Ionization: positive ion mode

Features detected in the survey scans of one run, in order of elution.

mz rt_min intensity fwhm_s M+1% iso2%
812.675 4.85 1.8e1 4 117 -
802.554 4.85 1.1e1 4 - -
177.057 4.86 4.6e1 6 - -
678.092 4.86 3.3e1 4 - -
1542.450 4.86 2.3e1 4 - -
1571.445 4.86 2.0e1 3 - -
195.064 4.86 1.1e1 3 - -
793.192 4.87 4.4e1 5 - -
798.171 4.87 3.7e1 3 - -
783.157 4.87 3.0e1 4 - -
773.566 4.87 2.4e1 6 - -
624.285 4.87 2.3e1 7 - -
1597.367 4.87 1.8e1 4 - -
810.135 4.87 1.4e1 3 - -
413.069 4.88 2.5e1 5 44 -
398.063 4.88 1.9e1 3 - -
649.096 4.88 1.9e1 4 - -
799.152 4.88 1.8e1 5 - -
829.131 4.88 1.6e1 2 - -
824.639 4.88 1.3e1 3 - -
414.066 4.89 2.1e1 5 29 -
1594.344 4.90 2.3e1 4 - -
130.012 4.90 1.3e1 5 - -
347.077 4.91 4.8e1 4 - -
141.960 4.91 3.3e1 8 - -
158.009 4.91 2.6e1 9 - -
625.175 4.91 2.0e1 5 - -
624.277 4.92 1.8e1 5 - -
102.017 4.92 1.2e1 4 - -
463.127 4.93 3.9e1 4 - -
171.996 4.94 1.0e1 4 - -
117.960 4.95 9.8e0 3 - -
581.162 4.96 3.3e1 3 - -
567.173 4.97 2.7e1 3 - -
130.008 4.97 1.2e1 6 - -
182.196 4.98 3.6e1 4 - -
355.127 4.98 2.8e1 4 - -
111.987 4.98 1.9e1 5 - -
145.931 4.98 1.2e1 6 - -
700.196 4.99 4.4e1 3 - -
